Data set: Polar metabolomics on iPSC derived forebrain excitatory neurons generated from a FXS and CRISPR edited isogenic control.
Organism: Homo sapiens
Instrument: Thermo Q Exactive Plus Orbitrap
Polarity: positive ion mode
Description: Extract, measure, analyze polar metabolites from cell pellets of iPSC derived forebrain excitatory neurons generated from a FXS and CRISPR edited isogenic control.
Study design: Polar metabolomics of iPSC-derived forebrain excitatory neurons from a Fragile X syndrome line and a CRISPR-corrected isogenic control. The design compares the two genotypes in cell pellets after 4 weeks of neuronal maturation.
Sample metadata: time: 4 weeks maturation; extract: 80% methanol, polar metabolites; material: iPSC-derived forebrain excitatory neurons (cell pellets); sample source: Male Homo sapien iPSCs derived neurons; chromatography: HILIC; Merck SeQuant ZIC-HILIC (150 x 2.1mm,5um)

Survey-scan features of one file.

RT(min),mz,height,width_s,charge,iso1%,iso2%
3.38,416.373,5.5e4,84,-,-,-
3.38,262.144,3.0e4,9,-,-,-
3.40,172.097,4.1e5,26,-,-,-
3.40,112.076,6.7e4,52,-,-,-
3.40,220.108,6.4e4,29,-,-,-
3.40,212.165,4.7e4,16,-,-,-
3.40,388.342,4.6e4,16,-,-,-
3.40,182.118,4.5e4,23,-,-,-
3.40,137.059,4.4e4,38,-,-,-
3.40,252.159,4.3e4,26,-,-,-
3.40,199.108,4.0e4,16,-,-,-
3.40,83.086,3.9e4,14,-,-,-
3.40,178.072,3.8e4,7,-,-,-
3.40,225.123,3.5e4,9,-,-,-
3.43,268.129,4.3e4,26,-,-,-
3.43,215.158,3.2e4,6,-,-,-
3.45,131.126,4.1e4,19,-,-,-
3.48,170.118,1.7e5,32,1,20,-
3.48,178.115,1.5e5,30,-,-,-
3.48,341.128,1.1e5,27,-,-,-
3.48,159.076,4.5e4,19,-,-,-
3.48,104.037,4.4e4,29,-,-,-
3.48,211.144,4.3e4,15,-,-,-
3.48,101.116,3.9e4,7,-,-,-
3.50,128.954,4.4e5,43,-,-,-
3.50,177.139,7.9e4,77,-,-,-
3.50,170.092,7.8e4,45,-,-,-
3.50,250.093,6.9e4,16,-,-,-
3.50,168.096,4.8e4,16,-,-,-
3.50,182.081,3.3e4,23,-,-,-
3.50,153.091,3.3e4,13,-,-,-
3.52,222.149,1.3e5,32,-,-,-
3.52,439.328,1.0e5,29,-,-,-
3.52,179.120,9.7e4,45,-,-,-
3.52,188.093,8.3e4,145,-,-,-
3.52,98.097,6.4e4,113,-,-,-
3.52,91.095,5.3e4,71,-,-,-
3.52,343.306,4.5e4,25,-,-,-
3.52,189.123,4.3e4,14,-,-,-
3.52,201.160,4.0e4,17,-,-,-
3.52,169.142,3.9e4,32,-,-,-
3.52,175.090,3.9e4,17,-,-,-
3.52,142.159,2.8e4,12,-,-,-
3.55,144.138,3.4e4,13,-,-,-
3.57,120.102,4.9e5,7,-,-,-
3.57,187.098,5.2e4,81,-,-,-
3.57,111.067,4.0e4,9,-,-,-
3.57,223.144,3.7e4,17,-,-,-
3.60,124.112,4.9e4,41,-,-,-
3.60,137.107,3.6e4,13,-,-,-
3.62,129.066,1.5e5,36,-,-,-
3.62,104.104,8.3e4,16,-,-,-
3.62,259.129,5.3e4,20,-,-,-
3.62,149.071,5.2e4,93,-,-,-
3.62,200.128,4.4e4,78,-,-,-
3.62,127.056,4.0e4,10,-,-,-
3.62,550.628,3.6e4,10,-,-,-
3.65,353.207,5.8e4,140,-,-,-
3.65,163.133,4.4e4,23,-,-,-
3.65,283.165,3.8e4,13,-,-,-
3.65,89.060,3.5e4,13,-,-,-
3.65,272.185,3.4e4,35,-,-,-
3.65,200.092,3.2e4,16,-,-,-
3.65,164.930,3.0e4,9,-,-,-
3.65,181.133,2.8e4,12,-,-,-
3.67,178.115,1.4e5,38,-,-,-
3.67,197.129,4.3e4,52,-,-,-
3.67,185.092,3.0e4,9,-,-,-
3.69,165.139,4.2e4,22,-,-,-
3.69,267.195,4.0e4,9,-,-,-
3.69,206.067,3.8e4,36,-,-,-
3.72,120.056,7.8e4,39,-,-,-
3.72,212.105,7.2e4,41,-,-,-
3.72,197.103,5.8e4,23,-,-,-
3.72,149.096,5.2e4,28,-,-,-
3.72,208.097,4.0e4,29,-,-,-
3.74,139.050,4.8e5,15,1,8,-
3.74,178.130,1.3e5,54,-,-,-
3.74,182.048,9.6e4,41,-,-,-
3.74,188.164,9.2e4,19,-,-,-
3.74,92.058,6.2e4,33,-,-,-
3.74,164.107,4.6e4,55,-,-,-
3.74,245.150,3.7e4,49,-,-,-
3.74,101.060,3.6e4,13,-,-,-
3.74,73.085,3.6e4,28,-,-,-
3.74,196.097,3.0e4,9,-,-,-
3.74,187.144,3.0e4,9,-,-,-
3.77,252.109,2.1e5,17,-,-,-
3.77,210.196,1.2e5,70,-,-,-
3.77,204.066,1.1e5,57,-,-,-
3.77,212.033,1.0e5,57,-,-,-
3.77,139.098,8.9e4,48,-,-,-
3.77,93.045,6.9e4,22,-,-,-
3.77,253.128,5.3e4,41,-,-,-
3.77,234.149,4.4e4,35,-,-,-
3.77,106.112,4.0e4,56,-,-,-
3.77,285.210,3.9e4,15,-,-,-
3.77,222.098,2.9e4,9,-,-,-
3.79,85.077,2.0e5,152,-,-,-
3.79,150.128,1.5e5,90,-,-,-
